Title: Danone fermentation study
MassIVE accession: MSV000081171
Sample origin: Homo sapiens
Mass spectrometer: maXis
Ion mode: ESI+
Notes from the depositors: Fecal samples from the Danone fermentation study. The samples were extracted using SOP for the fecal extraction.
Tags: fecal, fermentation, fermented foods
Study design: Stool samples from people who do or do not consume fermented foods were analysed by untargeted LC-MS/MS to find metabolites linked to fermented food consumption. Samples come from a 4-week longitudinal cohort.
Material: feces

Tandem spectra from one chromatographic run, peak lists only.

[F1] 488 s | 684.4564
81.031/5
186.128/4
200.128/5
203.130/5
233.175/5
301.194/3
366.136/4
447.291/5
505.344/4
563.368/4
619.401/3
661.451/6
680.446/4
680.941/7
681.973/10
682.472/4
682.667/4
684.459/100

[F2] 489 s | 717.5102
117.090/39
118.095/19
175.132/29
186.121/18
197.112/15
215.147/28
244.165/56
273.181/23
302.213/16
306.281/100
447.287/14
505.331/15
563.365/13
684.460/18
714.507/29
715.529/16
715.823/14
717.520/14

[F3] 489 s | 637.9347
87.045/100
201.043/24
226.951/54
259.161/20
283.261/52
297.039/18
309.283/61
325.201/31
337.110/63
362.935/20
409.242/18
430.903/19
596.342/21
617.407/43
617.924/21
635.380/27
636.391/20
637.942/89

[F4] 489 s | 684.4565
87.045/4
115.079/3
157.126/4
214.145/3
244.177/3
302.210/2
337.104/2
365.129/3
487.325/3
563.373/3
661.454/3
661.936/3
680.944/7
681.443/6
681.978/6
682.479/8
682.679/3
684.455/100

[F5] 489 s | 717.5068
81.035/17
99.079/16
117.089/92
175.135/56
186.127/70
197.121/15
215.146/24
233.174/44
244.167/26
264.188/16
291.227/16
302.220/28
306.279/100
389.249/29
447.298/32
679.460/18
684.447/21
685.466/21

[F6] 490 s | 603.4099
85.107/6
93.070/4
99.078/4
117.094/4
166.027/4
265.181/4
314.925/4
365.136/17
369.229/5
470.718/4
505.508/5
518.497/4
569.322/4
578.644/5
582.698/5
601.437/9
601.904/10
603.409/100

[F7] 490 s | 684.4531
87.043/3
115.074/3
200.122/3
229.137/3
258.156/3
365.129/3
417.243/2
447.300/3
621.414/3
661.447/3
661.959/4
662.455/2
680.923/2
681.440/2
681.477/5
681.970/3
682.482/4
684.453/100

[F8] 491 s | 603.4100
99.080/5
158.962/4
206.146/7
219.093/3
337.103/5
338.109/3
362.274/4
365.138/5
431.833/3
487.344/3
535.800/3
582.911/5
600.369/5
600.484/5
601.279/4
601.382/6
601.453/5
603.409/100

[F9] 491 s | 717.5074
99.082/39
115.076/49
117.090/100
157.104/27
175.133/71
186.125/56
215.146/84
233.178/49
244.168/71
273.186/56
291.218/23
302.208/37
306.279/45
331.221/33
447.294/31
563.378/22
679.463/34
684.455/23

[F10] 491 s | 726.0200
117.094/20
175.133/31
244.169/13
273.186/30
331.225/13
360.244/14
389.258/22
447.294/20
563.373/23
621.414/23
679.457/14
718.015/15
718.517/15
723.493/17
723.604/16
724.382/14
724.469/100
726.023/78

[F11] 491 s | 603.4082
81.029/7
108.085/4
138.115/5
143.086/4
177.113/3
226.956/5
261.111/4
286.184/3
305.168/3
325.199/4
365.139/9
400.901/4
439.531/3
600.558/3
600.876/5
601.375/11
601.422/9
603.412/100

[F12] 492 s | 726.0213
117.093/25
186.124/17
215.145/24
233.177/25
244.168/17
273.186/17
302.209/17
360.250/12
389.251/16
447.292/18
563.377/12
679.461/17
717.500/12
718.000/17
722.596/18
722.987/12
724.469/71
726.027/100

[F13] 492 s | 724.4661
117.088/20
175.133/25
186.126/25
273.197/21
302.205/37
331.213/45
389.248/48
447.296/39
563.372/22
679.463/26
717.512/27
718.017/22
720.959/23
721.584/75
721.995/21
722.490/24
722.600/53
724.468/100

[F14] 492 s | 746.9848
154.089/7
184.893/11
200.952/20
365.136/9
507.279/10
559.346/9
727.417/7
743.430/9
743.514/8
743.999/32
744.187/13
744.503/43
744.785/11
744.856/29
744.997/20
745.176/59
745.418/7
746.981/100

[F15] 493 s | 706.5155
117.092/56
175.135/36
204.155/22
226.954/33
233.177/46
262.202/31
291.219/19
365.135/61
366.132/19
702.459/17
702.956/100
703.453/56
703.535/46
703.633/31
703.960/37
704.460/20
704.546/17
704.636/21

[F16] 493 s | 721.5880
101.096/26
117.091/41
175.134/20
186.125/39
215.144/18
273.187/20
302.711/18
331.210/18
389.251/38
447.292/56
505.340/40
563.380/24
564.381/21
621.422/24
622.424/18
679.463/19
680.464/26
721.587/100

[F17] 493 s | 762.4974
226.947/9
280.181/6
362.928/5
365.100/5
445.245/5
680.990/7
724.971/10
725.444/5
727.496/10
727.982/5
728.501/100
729.001/74
729.510/28
758.477/6
758.578/6
759.015/5
759.565/12
760.501/9

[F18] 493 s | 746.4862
158.966/5
184.879/5
200.950/12
211.134/5
230.117/6
306.276/7
308.294/17
337.276/6
472.877/5
722.935/5
742.846/5
743.455/7
743.534/8
744.012/17
744.150/10
744.510/15
744.852/13
746.481/100

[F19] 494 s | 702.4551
99.080/19
108.091/19
158.965/13
166.131/17
226.951/43
233.174/17
349.197/11
362.933/11
365.137/18
430.912/20
669.437/20
698.971/13
699.409/12
699.463/39
699.977/43
700.430/14
700.482/16
702.453/100

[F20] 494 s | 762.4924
184.075/13
258.168/8
337.096/7
445.228/7
487.316/8
724.468/9
725.484/10
727.493/8
728.007/10
728.446/8
728.498/100
728.854/8
728.997/73
729.503/25
730.005/9
758.510/9
760.496/7
760.573/8

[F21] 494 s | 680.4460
226.949/13
337.106/57
338.106/10
339.109/5
341.196/5
353.190/5
365.137/100
366.138/23
404.893/6
496.831/5
671.941/6
677.261/5
677.413/12
677.451/15
677.969/10
678.414/8
678.464/9
680.443/52

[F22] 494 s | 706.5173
87.045/22
115.074/16
175.133/25
204.155/21
233.175/31
290.211/11
291.220/16
337.102/16
365.141/44
367.147/14
670.432/14
702.452/18
702.957/67
703.462/100
703.532/47
703.641/17
703.960/18
704.446/15

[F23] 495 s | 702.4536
108.012/6
108.088/8
117.090/10
175.135/11
177.115/8
226.952/16
262.200/9
362.926/7
365.134/9
430.923/9
477.828/6
669.422/13
699.404/8
699.472/19
699.512/8
699.980/19
700.489/22
702.452/100

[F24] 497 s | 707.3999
87.046/10
108.086/12
175.137/12
204.161/10
226.948/9
233.166/8
293.236/8
337.109/11
365.138/46
366.147/9
599.443/10
669.933/17
703.480/10
703.533/13
704.124/15
705.384/9
705.451/15
707.396/100

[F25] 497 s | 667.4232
87.045/29
90.976/13
287.184/7
316.214/7
317.723/7
364.208/7
365.139/20
599.432/100
600.434/58
601.419/8
617.408/7
621.415/26
636.932/7
646.419/13
646.932/11
664.466/24
665.417/10
665.473/16

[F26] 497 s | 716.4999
99.081/17
115.076/13
117.091/43
185.116/24
186.124/16
215.148/30
273.187/18
282.281/16
306.279/25
331.236/21
447.291/18
563.373/32
599.433/21
677.461/15
713.471/84
713.970/100
714.481/34
714.972/15

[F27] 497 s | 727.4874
115.076/3
117.090/2
175.134/2
214.137/1
243.157/1
272.178/1
273.187/2
337.106/10
599.421/3
600.424/2
619.395/1
679.456/1
724.467/8
724.968/8
725.017/4
725.476/4
725.509/5
727.492/100

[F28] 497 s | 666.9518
87.043/27
200.119/17
287.186/12
310.287/21
325.201/16
337.101/12
365.141/12
599.429/100
600.424/23
610.029/12
621.396/28
636.404/18
646.434/18
646.933/28
663.466/37
664.461/22
665.422/13
666.956/68

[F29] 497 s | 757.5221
184.076/7
226.949/5
273.190/5
365.137/16
366.136/4
445.239/7
725.482/4
727.496/8
727.995/5
728.503/5
728.996/5
753.575/4
754.507/5
754.551/4
755.046/8
755.515/5
755.583/5
757.522/100

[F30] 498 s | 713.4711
87.046/8
115.078/13
117.092/6
156.096/6
185.118/5
186.123/8
214.140/10
229.141/7
244.167/10
301.211/10
306.277/26
561.359/6
709.418/8
710.418/25
711.000/12
711.423/8
711.494/9
713.479/100

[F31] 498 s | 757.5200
81.030/2
117.092/3
175.135/2
184.075/3
216.926/2
226.953/3
365.136/19
366.143/5
445.240/2
475.203/2
656.945/2
727.484/4
728.506/3
754.485/2
754.522/2
755.037/5
755.557/5
757.521/100

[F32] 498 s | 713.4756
81.032/4
87.046/5
115.076/7
117.092/9
200.117/4
203.130/5
226.948/4
301.204/4
306.280/6
325.197/8
679.459/4
680.940/4
690.471/10
709.415/7
710.419/22
711.423/6
711.499/15
713.477/100

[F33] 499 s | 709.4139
87.044/4
99.079/5
165.087/4
226.966/4
337.107/12
365.132/17
366.144/9
546.372/4
621.426/10
651.344/4
653.344/8
661.451/6
690.474/4
706.469/16
706.975/13
707.397/33
707.492/11
709.413/100

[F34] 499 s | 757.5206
87.046/2
117.090/3
184.072/2
226.949/2
233.169/2
255.158/1
273.190/3
365.135/2
445.241/1
447.293/2
563.386/1
737.507/1
754.593/1
754.985/1
755.040/4
755.496/1
755.542/3
757.523/100

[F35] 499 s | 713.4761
87.045/2
99.081/2
200.125/2
229.144/2
243.158/3
306.280/5
445.286/2
619.406/3
690.473/8
690.977/3
691.478/2
709.421/2
710.245/2
710.416/12
710.996/4
711.420/3
711.502/5
713.476/100

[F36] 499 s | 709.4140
87.044/8
229.147/8
337.100/11
365.138/24
366.140/7
367.145/8
505.353/7
653.354/11
690.470/11
690.972/6
691.484/7
694.608/7
706.435/10
706.965/9
707.395/39
707.466/14
707.498/22
709.418/100

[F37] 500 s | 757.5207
99.082/1
117.091/1
175.135/1
186.123/1
215.146/1
233.174/1
244.167/1
302.712/1
365.135/1
505.337/1
561.365/1
746.539/1
747.034/1
747.522/1
755.046/8
755.461/1
755.544/7
757.520/100

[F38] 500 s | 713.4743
87.047/3
117.090/3
261.169/1
306.277/4
445.283/1
561.363/2
563.373/2
680.444/1
680.945/2
690.476/4
690.964/4
691.481/4
710.404/6
710.479/2
711.006/2
711.422/2
711.499/5
713.473/100

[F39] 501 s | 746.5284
99.082/36
101.098/53
117.091/100
157.103/34
175.131/70
186.123/47
215.145/87
233.173/60
244.167/72
273.186/81
302.211/37
331.232/33
389.255/80
447.296/50
505.334/38
563.378/73
713.485/49
744.843/94

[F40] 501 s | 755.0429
117.093/16
175.134/39
186.125/21
215.145/23
273.192/19
302.211/18
331.236/19
365.133/31
389.250/16
447.294/29
505.337/17
563.383/22
737.501/16
738.491/16
747.024/21
751.524/15
753.490/22
755.043/100

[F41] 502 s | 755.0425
81.033/19
117.091/34
175.134/26
186.125/27
244.165/17
313.191/16
331.212/17
365.137/28
389.252/25
447.293/46
505.337/31
563.383/31
564.372/16
621.422/31
679.468/35
737.506/17
746.533/35
755.049/100

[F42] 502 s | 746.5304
101.097/28
117.092/100
175.132/63
186.125/80
206.140/23
215.146/68
233.175/23
244.168/58
273.186/49
302.209/50
302.712/29
331.224/23
389.249/38
447.298/30
505.334/31
563.379/32
737.504/21
744.851/55

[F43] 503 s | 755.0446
99.079/18
117.093/30
175.134/15
186.127/12
233.175/11
302.205/19
389.251/39
447.292/31
448.293/13
505.327/30
561.361/16
563.380/25
564.375/12
621.414/19
679.447/18
746.531/11
752.525/14
755.044/100

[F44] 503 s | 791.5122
184.076/7
184.890/5
226.952/8
447.266/4
605.557/5
756.514/9
757.010/11
757.521/96
757.855/5
758.023/100
758.396/5
758.534/47
759.023/11
787.577/6
788.042/5
789.501/8
789.591/4
791.517/9

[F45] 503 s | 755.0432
99.082/15
117.090/36
175.131/18
186.123/17
215.142/17
244.163/26
255.159/15
273.188/15
302.206/23
389.257/31
447.292/54
505.334/56
563.379/16
621.416/40
679.463/26
746.527/20
747.031/19
755.044/100

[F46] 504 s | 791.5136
243.948/4
252.877/4
320.868/4
345.313/4
387.244/4
412.071/4
747.489/5
756.513/6
756.989/5
757.519/100
758.023/74
758.529/49
759.025/16
759.536/5
788.515/5
789.089/4
789.499/13
789.560/4

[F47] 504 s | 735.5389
87.045/33
108.085/39
117.090/100
118.093/32
137.105/43
158.963/27
175.132/30
204.158/80
226.951/65
233.179/65
349.261/28
496.329/27
570.469/40
571.477/53
623.441/27
634.203/33
733.487/56
733.535/88

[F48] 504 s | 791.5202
90.973/3
226.952/7
598.851/3
749.519/4
753.953/3
756.512/9
756.778/3
757.013/10
757.416/3
757.522/100
758.021/92
758.530/30
759.028/18
759.519/7
787.525/3
788.018/3
788.534/5
789.484/7

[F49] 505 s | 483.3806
184.888/8
186.913/6
211.135/7
218.914/7
247.095/8
260.934/7
262.872/6
284.838/6
345.800/6
356.074/6
381.319/5
425.277/5
465.448/6
480.365/6
481.279/19
481.319/10
481.542/5
483.383/100

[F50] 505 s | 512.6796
111.117/29
158.965/49
163.116/28
175.135/53
184.894/100
195.139/31
213.104/28
227.232/26
292.164/29
311.932/43
366.798/32
387.252/36
473.722/27
493.994/39
509.356/41
510.364/29
510.599/53
510.835/32

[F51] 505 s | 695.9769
87.045/99
99.042/18
200.127/23
200.955/17
216.927/24
226.949/53
229.143/30
341.188/15
352.907/19
385.762/15
430.913/23
488.880/26
675.450/43
675.951/17
692.954/17
693.498/26
693.774/16
695.977/100

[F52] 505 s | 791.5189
158.965/5
226.952/11
567.408/4
617.355/4
692.260/5
754.022/4
756.513/19
757.015/13
757.525/100
758.020/79
758.518/51
759.019/10
759.507/5
761.490/6
787.571/5
788.505/6
789.489/10
789.644/4

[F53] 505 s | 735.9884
87.046/21
108.089/26
117.092/54
157.121/29
175.131/55
226.949/33
233.174/35
262.198/20
291.225/22
409.272/17
421.232/25
661.445/20
698.454/55
698.948/71
699.443/25
733.504/28
734.452/16
735.992/100

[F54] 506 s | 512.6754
142.029/13
184.890/30
186.129/16
189.052/12
226.948/11
229.141/17
234.194/13
239.061/9
252.879/12
258.814/10
283.260/14
349.353/18
349.797/10
384.896/10
415.787/11
427.290/10
509.820/11
512.675/100

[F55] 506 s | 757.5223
99.081/1
117.092/1
175.133/1
215.149/1
244.166/1
273.187/1
302.208/1
331.214/1
447.290/1
505.337/1
563.381/1
679.467/1
737.506/1
746.523/1
754.524/1
755.039/4
755.543/3
757.521/100

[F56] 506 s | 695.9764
81.033/17
87.045/100
184.889/19
203.131/27
216.916/20
226.949/39
287.183/27
420.886/16
446.123/16
533.368/16
675.451/38
675.953/19
692.470/34
693.474/23
693.545/25
693.723/20
694.435/19
695.983/57

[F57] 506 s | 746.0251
81.031/29
115.076/52
117.092/49
186.126/73
215.149/44
244.167/46
273.192/29
302.207/49
308.298/35
503.320/28
563.377/34
621.420/31
677.448/29
679.460/40
742.500/100
743.000/89
743.503/41
743.996/30

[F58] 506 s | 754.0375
87.046/43
115.077/60
157.103/55
175.134/76
226.949/47
244.167/47
273.189/96
301.200/49
331.229/55
371.245/44
389.251/79
447.290/100
505.331/96
563.382/68
619.413/42
621.428/44
679.468/55
746.525/91

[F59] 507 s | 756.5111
175.136/2
184.075/2
215.144/2
302.213/2
331.227/2
365.133/2
387.228/2
445.272/1
447.299/2
503.311/2
505.330/3
679.459/2
746.527/2
753.983/1
754.043/4
754.534/4
754.973/2
756.513/100

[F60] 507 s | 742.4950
115.075/11
117.091/15
175.131/8
185.117/12
186.123/7
226.950/6
273.183/6
302.207/6
306.283/7
308.297/9
337.106/6
505.335/12
561.364/11
679.464/7
737.511/7
740.019/13
740.509/7
742.497/100

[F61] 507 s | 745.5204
81.032/11
115.075/13
117.090/12
186.125/12
243.159/9
244.165/15
273.189/10
301.197/11
308.289/9
447.292/8
505.338/10
584.486/9
621.421/10
742.493/93
742.998/100
743.499/50
744.000/13
745.516/23

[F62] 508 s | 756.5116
117.093/4
175.130/2
213.110/2
226.954/2
273.190/2
302.212/3
337.108/2
445.229/2
445.275/2
447.299/2
456.334/2
563.382/2
679.454/2
738.511/2
746.522/3
754.034/4
754.534/5
756.514/100

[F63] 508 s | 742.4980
81.031/4
101.098/4
117.091/3
185.122/4
214.135/3
272.182/3
306.281/5
308.288/4
389.248/4
433.229/4
445.275/4
505.338/5
563.386/4
719.499/8
719.984/8
740.015/7
740.518/8
742.499/100

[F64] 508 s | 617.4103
139.062/2
157.122/4
184.887/4
200.951/2
216.927/4
236.171/3
335.271/3
337.103/9
406.333/3
487.321/2
582.417/3
614.430/3
614.926/2
615.370/3
615.431/9
615.470/8
615.580/10
617.406/100

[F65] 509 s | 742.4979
214.136/2
216.923/2
226.952/2
273.194/2
287.189/2
331.229/3
337.114/3
447.295/4
505.336/2
621.428/2
677.440/2
690.484/2
719.495/3
719.996/6
720.496/3
740.028/9
740.524/6
742.498/100

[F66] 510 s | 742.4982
115.074/2
117.090/2
175.135/1
185.119/2
226.946/2
258.170/2
447.295/1
563.371/1
619.399/2
719.497/5
720.000/3
720.487/1
737.506/2
738.517/1
739.557/2
740.016/6
740.517/10
742.498/100

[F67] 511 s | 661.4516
157.122/4
184.890/7
226.959/3
252.878/4
296.176/3
301.212/3
309.283/5
320.864/5
331.237/4
344.786/3
362.925/5
417.237/3
640.656/3
658.454/5
658.980/6
659.134/3
659.473/6
661.451/100

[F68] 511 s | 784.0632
117.092/36
184.077/14
215.147/15
226.954/17
244.171/16
260.238/13
365.137/14
389.253/17
447.294/18
505.332/19
563.378/22
621.431/17
679.459/22
763.504/15
775.553/18
780.507/14
780.550/21
784.064/100

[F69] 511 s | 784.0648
99.080/27
101.095/22
117.092/25
157.126/19
175.134/41
226.956/14
244.166/15
260.238/26
302.208/33
387.237/19
389.250/30
447.293/15
563.376/15
621.414/31
737.497/16
776.547/17
781.559/21
784.060/100

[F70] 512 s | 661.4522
81.031/3
90.976/4
157.119/2
158.966/3
206.140/4
226.949/3
244.162/2
252.880/3
273.202/2
277.227/2
309.279/7
320.857/5
338.101/2
513.881/2
619.403/2
658.980/5
659.468/5
661.454/100

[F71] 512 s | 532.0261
90.980/7
97.065/4
117.059/3
158.961/6
161.018/4
163.062/4
175.077/4
185.113/4
226.950/16
233.075/3
263.227/4
389.243/4
395.177/5
397.254/3
458.813/4
527.503/4
529.552/3
532.025/100

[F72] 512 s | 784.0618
117.090/18
157.105/11
175.133/13
215.145/11
226.952/9
233.174/11
244.166/8
302.210/10
331.219/9
389.248/11
447.287/19
505.323/9
563.375/15
621.418/11
737.502/11
775.543/9
780.511/9
784.061/100

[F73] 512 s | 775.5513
81.032/30
117.091/100
157.102/27
175.135/49
186.125/82
215.149/51
233.178/31
244.168/86
273.181/44
302.205/42
331.227/35
447.294/38
563.378/38
621.422/34
679.457/44
737.492/29
742.498/36
743.000/26

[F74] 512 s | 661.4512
99.081/3
158.967/4
184.891/5
188.104/3
226.948/3
229.137/2
233.183/2
294.947/2
309.278/6
310.294/3
320.864/3
456.842/2
596.532/2
596.900/2
658.113/2
659.387/2
659.498/7
661.452/100
